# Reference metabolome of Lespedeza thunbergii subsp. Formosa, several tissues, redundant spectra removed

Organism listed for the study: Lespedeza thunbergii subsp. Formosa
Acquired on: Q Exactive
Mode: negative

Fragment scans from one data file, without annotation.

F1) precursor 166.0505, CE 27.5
# m/z | intensità %
95.013 | 1
97.040 | 1
108.021 | 3
121.029 | 1
122.032 | 1
123.008 | 1
123.044 | 2
135.045 | 1
136.052 | 24
137.056 | 1
139.039 | 1
151.003 | 1
152.011 | 7
166.050 | 100

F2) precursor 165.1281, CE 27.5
# m/z | intensità %
57.033 | 26
69.906 | 4
77.039 | 4
83.049 | 5
93.034 | 8
97.065 | 4
111.081 | 44
121.029 | 82
122.031 | 5
137.024 | 12
147.045 | 4
150.032 | 9
151.003 | 4
165.128 | 100

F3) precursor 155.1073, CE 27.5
# m/z | intensità %
55.018 | 1
58.029 | 1
59.013 | 1
65.013 | 1
67.018 | 1
83.013 | 1
84.044 | 1
96.008 | 1
111.044 | 1
114.055 | 2
127.003 | 1
137.097 | 1
140.011 | 2
155.107 | 100

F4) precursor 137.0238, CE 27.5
# m/z | intensità %
93.034 | 100
94.037 | 6
137.024 | 25

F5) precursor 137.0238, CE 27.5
# m/z | intensità %
93.034 | 100
94.037 | 6
137.024 | 18

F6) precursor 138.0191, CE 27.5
# m/z | intensità %
69.518 | 4
108.021 | 47
109.024 | 2
138.019 | 100

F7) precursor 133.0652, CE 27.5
# m/z | intensità %
65.013 | 20
65.997 | 5
71.013 | 23
72.992 | 9
87.008 | 3
91.029 | 9
92.013 | 4
92.024 | 7
106.040 | 14
107.024 | 14
115.003 | 23
123.044 | 5
131.050 | 6
133.065 | 100

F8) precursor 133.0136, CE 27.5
# m/z | intensità %
71.013 | 49
72.992 | 15
87.008 | 4
89.023 | 8
96.956 | 2
115.003 | 100
116.006 | 3
133.014 | 34

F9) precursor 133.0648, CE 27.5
# m/z | intensità %
65.013 | 23
65.997 | 6
71.013 | 50
72.992 | 17
87.008 | 5
91.029 | 18
92.014 | 8
92.024 | 11
106.040 | 20
107.024 | 19
115.003 | 58
123.044 | 5
131.050 | 10
133.065 | 100

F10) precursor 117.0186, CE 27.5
# m/z | intensità %
73.028 | 100
74.032 | 3
99.008 | 9
117.019 | 18

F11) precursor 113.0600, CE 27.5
# m/z | intensità %
55.018 | 6
57.033 | 28
58.029 | 12
68.995 | 30
69.033 | 17
71.013 | 9
71.024 | 28
72.008 | 17
72.992 | 8
83.013 | 5
84.021 | 13
85.028 | 100
86.024 | 15
96.008 | 22

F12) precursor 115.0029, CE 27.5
# m/z | intensità %
64.915 | 2
71.013 | 100
72.016 | 3
115.003 | 11

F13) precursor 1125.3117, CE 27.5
# m/z | intensità %
269.046 | 13
281.046 | 5
282.054 | 5
283.062 | 5
293.046 | 34
295.062 | 2
311.057 | 7
323.057 | 7
335.057 | 2
341.067 | 9
383.078 | 20
547.147 | 100
548.151 | 10
577.158 | 5

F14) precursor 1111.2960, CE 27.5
# m/z | intensità %
293.046 | 9
295.062 | 3
297.077 | 9
311.057 | 3
325.073 | 4
353.067 | 20
365.067 | 3
383.078 | 19
413.089 | 6
443.099 | 10
473.110 | 6
533.131 | 100
534.134 | 7
577.158 | 9

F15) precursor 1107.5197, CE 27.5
# m/z | intensità %
214.063 | 4
255.103 | 9
319.098 | 10
337.109 | 16
349.073 | 9
372.101 | 3
389.104 | 16
390.110 | 4
395.130 | 7
431.151 | 100
432.154 | 9

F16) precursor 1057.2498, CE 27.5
# m/z | intensità %
151.003 | 11
178.998 | 4
227.035 | 8
243.030 | 7
255.030 | 31
271.025 | 42
284.033 | 48
285.041 | 49
300.028 | 82
301.035 | 37
463.089 | 83
464.092 | 7
593.152 | 100
594.156 | 11

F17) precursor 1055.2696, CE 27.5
# m/z | intensità %
243.030 | 26
257.046 | 7
269.046 | 16
270.018 | 7
271.025 | 29
285.041 | 15
299.021 | 9
314.044 | 52
315.051 | 12
330.039 | 10
331.046 | 8
477.105 | 100
478.109 | 8
577.158 | 9

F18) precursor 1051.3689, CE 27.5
# m/z | intensità %
85.028 | 3
101.023 | 4
113.024 | 3
161.045 | 2
268.038 | 19
269.046 | 100
270.050 | 5
387.203 | 6
429.214 | 18
577.157 | 74
578.161 | 7

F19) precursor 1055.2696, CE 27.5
# m/z | intensità %
243.030 | 26
257.046 | 7
269.046 | 16
270.018 | 7
271.025 | 29
285.041 | 15
299.021 | 9
314.044 | 52
315.051 | 12
330.039 | 10
331.046 | 8
477.105 | 100
478.109 | 8
577.158 | 9

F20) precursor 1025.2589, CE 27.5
# m/z | intensità %
107.013 | 3
151.003 | 10
163.003 | 3
178.998 | 5
227.035 | 5
243.030 | 5
255.030 | 21
269.046 | 3
271.025 | 34
284.033 | 5
300.028 | 68
301.036 | 49
447.094 | 100
448.097 | 6

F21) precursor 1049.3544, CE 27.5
# m/z | intensità %
152.084 | 8
153.092 | 31
175.003 | 5
205.123 | 11
223.134 | 13
283.062 | 5
293.046 | 93
294.050 | 5
311.057 | 11
367.177 | 17
413.089 | 20
427.198 | 33
577.157 | 100
578.161 | 10

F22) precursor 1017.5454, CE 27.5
# m/z | intensità %
147.045 | 13
159.045 | 17
161.060 | 7
173.060 | 29
187.076 | 8
189.055 | 16
211.134 | 10
216.079 | 32
297.150 | 15
300.137 | 12
341.177 | 58
359.187 | 19
757.331 | 23
1017.545 | 100

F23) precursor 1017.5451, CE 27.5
# m/z | intensità %
147.045 | 11
159.045 | 16
161.060 | 6
173.060 | 28
187.076 | 7
189.055 | 15
216.079 | 36
277.218 | 7
297.150 | 10
300.137 | 12
341.176 | 64
359.187 | 9
757.330 | 12
1017.545 | 100

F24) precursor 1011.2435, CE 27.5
# m/z | intensità %
227.035 | 33
228.039 | 2
255.030 | 47
256.036 | 6
268.038 | 2
269.046 | 13
284.033 | 58
285.040 | 21
447.094 | 100
448.097 | 10
563.142 | 6
